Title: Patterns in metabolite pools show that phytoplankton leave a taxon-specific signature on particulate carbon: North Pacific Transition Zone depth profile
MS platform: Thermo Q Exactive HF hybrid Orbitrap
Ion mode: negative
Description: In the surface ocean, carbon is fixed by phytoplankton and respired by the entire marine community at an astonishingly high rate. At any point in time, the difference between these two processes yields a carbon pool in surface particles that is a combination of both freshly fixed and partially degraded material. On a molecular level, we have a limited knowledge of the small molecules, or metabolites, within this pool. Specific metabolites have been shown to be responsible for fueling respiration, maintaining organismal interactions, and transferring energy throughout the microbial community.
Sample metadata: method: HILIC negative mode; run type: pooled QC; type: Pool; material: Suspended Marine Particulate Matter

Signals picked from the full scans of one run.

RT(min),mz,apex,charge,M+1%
2.18,104.042,1.2e5,-,-
2.19,154.087,2.0e5,-,-
2.19,91.039,1.1e5,-,-
2.21,355.099,9.6e4,-,-
2.22,203.869,4.2e5,-,-
2.22,107.049,1.3e5,-,-
2.24,180.033,2.4e5,-,-
2.24,183.102,2.0e5,-,-
2.24,149.000,1.8e5,-,-
2.24,137.060,1.4e5,-,-
2.24,250.037,1.1e5,-,-
2.25,60.957,3.8e5,-,-
2.25,229.156,2.6e5,-,-
2.25,130.930,2.0e5,-,-
2.25,125.060,1.6e5,-,-
2.27,93.000,5.0e5,-,-
2.27,74.990,3.6e5,-,-
2.27,92.021,2.9e5,-,-
2.27,129.055,1.7e5,-,-
2.28,199.097,5.0e5,-,-
2.28,157.086,3.6e5,-,-
2.28,241.997,1.9e5,-,-
2.28,99.044,1.5e5,-,-
2.30,163.076,3.9e5,-,-
2.30,61.036,3.6e5,-,-
2.30,79.956,1.3e5,-,-
2.31,100.960,4.3e5,-,-
2.31,173.118,2.8e5,-,-
2.31,135.044,2.8e5,-,-
2.31,171.066,2.0e5,-,-
2.31,60.974,1.9e5,-,-
2.31,143.071,1.7e5,-,-
2.31,249.971,1.5e5,-,-
2.31,61.037,1.5e5,-,-
2.33,204.124,4.3e5,-,-
2.34,101.035,2.9e5,-,-
2.34,157.050,1.8e5,-,-
2.34,226.109,1.5e5,-,-
2.36,61.027,3.3e5,-,-
2.37,227.588,2.0e5,-,-
2.37,137.940,1.7e5,-,-
2.39,100.039,1.1e5,-,-
2.40,128.034,8.5e4,-,-
2.42,61.009,1.9e5,-,-
2.42,256.087,1.9e5,-,-
2.42,139.006,1.8e5,-,-
2.44,132.056,3.9e5,-,-
2.44,91.029,3.4e5,-,-
2.44,82.040,3.3e5,-,-
2.44,82.029,3.1e5,-,-
2.44,123.055,2.7e5,-,-
2.44,169.098,2.6e5,-,-
2.44,143.034,2.0e5,-,-
2.44,110.035,1.5e5,-,-
2.48,102.055,7.8e4,-,-
2.51,209.046,3.0e5,-,-
2.51,60.974,2.5e5,-,-
2.51,89.023,1.3e5,-,-
2.51,227.202,9.9e4,-,-
2.53,88.003,1.5e5,-,-
2.54,101.023,1.5e5,-,-
2.56,167.054,1.6e5,-,-
2.59,125.899,2.1e5,-,-
2.59,61.005,1.7e5,-,-
2.59,348.870,1.3e5,-,-
2.60,60.957,3.3e5,-,-
2.62,151.039,1.2e5,-,-
2.62,104.042,1.1e5,-,-
2.66,61.009,2.0e5,-,-
2.66,76.969,1.3e5,-,-
2.68,61.027,3.2e5,-,-
2.69,355.099,1.8e5,-,-
2.69,213.073,1.5e5,-,-
2.71,60.974,2.4e5,-,-
2.71,86.024,1.5e5,-,-
2.71,88.039,1.2e5,-,-
2.71,110.024,1.0e5,-,-
2.74,61.017,4.0e5,-,-
2.75,421.169,1.2e5,-,-
2.77,227.202,1.4e5,-,-
2.78,227.584,1.7e5,-,-
2.80,107.933,1.3e5,-,-
2.86,91.029,4.5e5,-,-
2.86,125.035,4.2e5,-,-
2.86,154.087,1.3e5,-,-
2.86,226.054,1.0e5,-,-
2.86,215.074,9.5e4,-,-
2.88,134.035,2.3e5,-,-
2.88,130.040,2.2e5,-,-
2.88,131.036,1.8e5,-,-
2.89,196.867,2.4e5,-,-
2.91,61.027,3.5e5,-,-
2.92,132.056,4.2e5,-,-
2.92,92.024,4.1e5,-,-
2.92,82.040,3.8e5,-,-
2.92,82.029,3.5e5,-,-
2.92,136.051,3.0e5,-,-
2.92,124.051,2.9e5,-,-
2.92,123.055,2.8e5,-,-
2.92,148.051,2.2e5,-,-
2.92,81.045,1.9e5,-,-
2.92,157.050,1.5e5,-,-
2.92,171.067,1.5e5,-,-
2.92,100.039,1.4e5,-,-
2.92,199.170,1.1e5,-,-
2.98,348.870,1.5e5,-,-
3.00,381.204,2.6e5,-,-
3.00,60.974,2.4e5,-,-
3.00,61.009,1.9e5,-,-
3.00,89.023,1.5e5,-,-
3.01,61.003,2.4e5,-,-
3.03,105.935,3.5e5,-,-
3.03,346.872,1.4e5,-,-
3.04,91.039,1.2e5,-,-
3.06,194.868,1.9e5,-,-
3.09,137.940,1.5e5,-,-
3.09,167.054,1.1e5,-,-
3.09,104.043,1.0e5,-,-
3.10,157.015,1.1e5,-,-
3.13,86.024,2.1e5,-,-
3.15,145.051,2.6e5,-,-
3.16,209.046,2.6e5,-,-
3.16,328.906,1.2e5,-,-
3.16,249.971,1.1e5,-,-
3.19,61.009,1.9e5,-,-
3.19,79.956,1.2e5,-,-
3.21,207.865,1.5e5,-,-
3.22,205.867,4.8e5,-,-
3.22,426.839,3.3e5,-,-
3.22,212.835,2.6e5,-,-
3.22,560.877,2.4e5,-,-
3.22,61.010,1.7e5,-,-
3.24,428.838,3.6e5,-,-
3.24,193.066,2.7e5,-,-
3.24,130.930,1.7e5,-,-
3.24,72.992,1.4e5,-,-
3.25,214.833,2.7e5,-,-
3.25,100.039,1.5e5,-,-
3.25,216.831,1.4e5,-,-
3.25,140.010,1.1e5,-,-
3.30,61.010,1.8e5,-,-
3.30,421.170,1.1e5,-,-
3.32,81.045,1.3e5,-,-
3.32,104.042,1.0e5,-,-
3.33,227.584,2.4e5,-,-
3.33,143.034,1.5e5,-,-
3.33,226.054,9.9e4,-,-
3.35,61.018,4.2e5,-,-
3.35,238.109,2.0e5,-,-
3.35,256.086,1.8e5,-,-
3.35,112.985,1.8e5,-,-
3.35,227.202,1.6e5,-,-
3.36,129.091,2.1e5,-,-
3.36,115.039,1.6e5,-,-
3.38,154.087,1.5e5,-,-
3.38,199.098,1.0e5,-,-
3.41,239.140,2.8e5,-,-
3.41,86.024,1.8e5,-,-
3.42,173.045,9.0e4,-,-
3.44,213.073,1.3e5,-,-
3.44,157.015,1.0e5,-,-
3.47,61.005,1.5e5,-,-
3.47,81.045,1.3e5,-,-
3.48,61.037,1.7e5,-,-
3.50,132.056,1.9e5,-,-
3.50,123.055,1.4e5,-,-
3.50,157.050,1.2e5,-,-
3.51,249.971,1.5e5,-,-
3.51,171.066,9.9e4,-,-
3.53,250.037,1.8e5,-,-
3.54,196.910,4.6e5,-,-
3.54,103.998,1.9e5,-,-
3.56,61.998,2.6e5,-,-
3.57,89.023,1.5e5,-,-
3.57,227.202,1.4e5,-,-
3.59,72.992,1.2e5,-,-
3.61,60.957,3.9e5,-,-
3.62,193.066,1.4e5,-,-
3.64,256.087,1.5e5,-,-
3.65,61.017,3.8e5,-,-
3.67,61.009,1.9e5,-,-
3.68,60.979,2.4e5,-,-
3.68,123.901,1.8e5,-,-
3.70,137.940,9.0e4,-,-
3.71,169.069,3.4e5,-,-
3.71,227.581,2.3e5,-,-
3.76,111.019,2.0e5,-,-
3.79,157.015,1.5e5,-,-
3.80,98.024,1.1e5,-,-
3.82,137.035,3.0e5,-,-
3.82,284.268,1.7e5,-,-
3.83,102.055,9.4e4,-,-
3.86,61.027,3.6e5,-,-
3.86,86.024,1.6e5,-,-
3.86,80.916,1.3e5,-,-
3.86,117.018,1.0e5,-,-
3.88,377.143,3.3e5,-,-
3.89,91.029,5.0e5,-,-
3.89,93.045,1.1e5,-,-
3.92,60.957,3.1e5,-,-
3.92,61.004,2.7e5,-,-
3.92,60.974,1.7e5,-,-
3.94,137.940,1.4e5,-,-
3.94,88.003,1.1e5,-,-
3.96,355.099,2.0e5,-,-
3.96,143.071,1.2e5,-,-
3.99,129.091,2.0e5,-,-
4.00,206.047,3.0e5,-,-
4.03,421.170,1.2e5,-,-
4.05,227.585,1.9e5,-,-
4.05,93.045,1.4e5,-,-
4.06,61.036,3.6e5,-,-
4.11,60.974,1.6e5,-,-
4.11,81.045,1.4e5,-,-
4.12,61.037,1.8e5,-,-
4.14,61.004,2.4e5,-,-
4.15,60.957,2.5e5,-,-
4.15,143.034,2.0e5,-,-
4.17,60.980,2.5e5,-,-
4.17,151.039,1.1e5,-,-
4.18,91.029,4.1e5,-,-
4.18,157.050,1.9e5,-,-
4.18,143.071,1.3e5,-,-
4.20,60.974,1.9e5,-,-
4.20,88.003,1.4e5,-,-
4.20,104.042,1.3e5,-,-
4.22,250.037,1.3e5,-,-
4.22,199.170,1.1e5,-,-
4.23,284.268,1.8e5,-,-
4.26,186.007,2.2e5,-,-
4.26,101.023,1.5e5,-,-
4.28,110.975,3.1e5,-,-
4.32,64.000,1.6e5,-,-
4.34,107.035,4.9e5,-,-
4.34,82.040,3.1e5,-,-
4.34,60.979,2.3e5,-,-
4.34,157.015,1.1e5,-,-
4.34,79.956,9.8e4,-,-
4.35,72.992,1.5e5,-,-
4.35,421.169,1.1e5,-,-
4.37,227.202,1.8e5,-,-
4.38,120.056,1.2e5,-,-
4.38,80.916,1.0e5,-,-
4.40,261.097,2.2e5,-,-
4.40,129.055,2.0e5,-,-
4.40,137.940,1.3e5,-,-
4.41,100.039,1.8e5,-,-
4.41,82.953,1.7e5,-,-
4.41,122.024,1.2e5,-,-
4.45,143.071,1.3e5,-,-
4.46,114.935,3.4e5,-,-
4.46,138.019,2.1e5,-,-
4.46,81.045,1.6e5,-,-
4.48,61.027,4.0e5,-,-
4.48,210.059,9.7e4,-,-
4.52,139.032,1.9e5,-,-
4.54,101.023,1.3e5,-,-
4.54,171.066,1.2e5,-,-
4.55,95.979,1.1e5,-,-
4.57,61.037,1.9e5,-,-
4.58,86.024,2.2e5,-,-
4.58,227.582,1.9e5,-,-
4.58,64.000,1.5e5,-,-
4.60,238.128,1.1e5,-,-
4.61,256.086,1.6e5,-,-
4.61,134.035,1.2e5,-,-
4.61,157.015,1.2e5,-,-
4.63,79.956,1.2e5,-,-
4.64,91.029,2.1e5,-,-
4.64,96.969,1.8e5,-,-
4.72,60.979,2.3e5,-,-
4.72,61.009,2.1e5,-,-
4.75,61.004,2.8e5,-,-
4.75,158.911,2.2e5,-,-
4.75,60.974,2.0e5,-,-
4.75,76.969,1.4e5,-,-
4.77,132.056,4.5e5,-,-
4.77,123.055,2.3e5,-,-
4.77,86.024,2.3e5,-,-
4.77,171.066,2.0e5,-,-
4.77,124.051,1.5e5,-,-
4.77,226.055,1.4e5,-,-
4.77,89.023,1.4e5,-,-
4.78,249.977,4.6e5,-,-
4.78,60.957,4.0e5,-,-
4.78,93.000,2.7e5,-,-
4.78,88.003,9.4e4,-,-
4.81,100.039,1.3e5,-,-
4.83,355.099,1.5e5,-,-
4.83,167.054,1.2e5,-,-
4.86,61.998,2.0e5,-,-
4.86,79.956,1.0e5,-,-
4.90,115.039,3.3e5,-,-
4.90,60.975,2.0e5,-,-
4.90,80.011,1.1e5,-,-
4.92,91.029,2.3e5,-,-
4.92,194.076,1.6e5,-,-
4.92,284.268,1.5e5,-,-
4.92,249.971,1.3e5,-,-
4.93,60.980,2.2e5,-,-
4.96,154.087,1.6e5,-,-
5.01,61.002,3.8e5,-,-
5.02,61.009,2.1e5,-,-
5.04,109.040,5.0e5,-,-
5.04,91.029,3.4e5,-,-
5.04,82.040,2.8e5,-,-
5.04,82.029,2.1e5,-,-
5.04,81.045,1.7e5,-,-
5.04,124.051,1.5e5,-,-
5.04,137.940,1.2e5,-,-
5.04,171.066,1.2e5,-,-
5.05,61.027,3.7e5,-,-
5.05,143.071,9.8e4,-,-
5.07,560.877,2.2e5,-,-
5.07,107.933,2.1e5,-,-
5.07,227.582,2.0e5,-,-
5.07,430.836,1.9e5,-,-
5.07,435.805,1.4e5,-,-
5.08,303.766,3.2e5,-,-
5.08,205.832,2.1e5,-,-
5.08,203.834,1.5e5,-,-
5.08,437.803,1.5e5,-,-
5.10,196.867,4.3e5,-,-
5.10,216.830,3.2e5,-,-
5.10,125.899,3.0e5,-,-
5.10,294.765,1.7e5,-,-
5.12,417.839,1.8e5,-,-
5.12,515.772,1.8e5,-,-
5.12,198.865,1.2e5,-,-
5.12,127.897,1.0e5,-,-
5.13,285.800,2.9e5,-,-
5.13,517.770,2.8e5,-,-
5.13,227.577,2.4e5,-,-
5.13,305.764,2.0e5,-,-
5.13,346.873,1.7e5,-,-
5.13,348.870,1.6e5,-,-
5.13,287.798,1.6e5,-,-
5.13,421.169,1.4e5,-,-
5.13,81.045,1.4e5,-,-
5.13,199.170,1.1e5,-,-
5.15,130.930,3.7e5,-,-
5.15,383.734,2.5e5,-,-
5.15,61.004,2.5e5,-,-
5.15,283.802,2.2e5,-,-
5.15,61.037,1.3e5,-,-
5.15,91.039,1.3e5,-,-
5.15,226.054,8.5e4,-,-
5.16,296.799,3.6e5,-,-
5.16,301.768,1.9e5,-,-
5.16,61.009,1.8e5,-,-
5.16,103.998,1.6e5,-,-
5.16,213.073,1.4e5,-,-
5.16,79.956,1.1e5,-,-
5.16,95.979,1.1e5,-,-
5.18,395.702,2.7e5,-,-
5.18,393.704,2.6e5,-,-
5.18,295.771,1.7e5,-,-
5.18,168.033,1.6e5,-,-
5.18,167.054,1.3e5,-,-
5.19,132.929,1.9e5,-,-
5.21,308.768,2.4e5,-,-
5.21,60.975,1.8e5,-,-
5.21,529.739,1.7e5,-,-
5.21,132.056,1.4e5,-,-
5.21,297.769,1.4e5,-,-
5.22,61.027,3.9e5,-,-
5.22,397.700,1.7e5,-,-
5.24,318.738,3.9e5,-,-
5.24,438.808,3.2e5,-,-
5.24,188.905,2.7e5,-,-
5.24,443.645,2.3e5,-,-
5.24,440.807,2.3e5,-,-
5.25,224.804,1.6e5,-,-
5.27,527.741,1.5e5,-,-
5.28,360.716,2.1e5,-,-
5.30,171.139,2.5e5,-,-
5.30,362.715,2.4e5,-,-
5.30,112.985,1.5e5,-,-
5.33,61.027,3.8e5,-,-
5.33,76.969,1.6e5,-,-
5.33,251.032,1.3e5,-,-
5.34,61.009,1.9e5,-,-
5.34,171.066,1.0e5,-,-
5.36,146.965,3.9e5,-,-
5.36,273.077,2.9e5,-,-
5.36,227.578,2.4e5,-,-
5.36,72.992,2.1e5,-,-
5.36,100.039,1.2e5,-,-
5.36,241.997,1.1e5,-,-
5.37,248.894,3.9e5,-,-
5.37,60.957,2.9e5,-,-
5.37,346.873,1.7e5,-,-
5.39,250.892,1.8e5,-,-
5.40,61.037,1.6e5,-,-
5.40,213.073,1.2e5,-,-
5.40,143.071,9.2e4,-,-
5.42,86.024,2.4e5,-,-
5.42,63.991,1.9e5,-,-
5.43,284.268,1.5e5,-,-
5.43,417.839,1.2e5,-,-
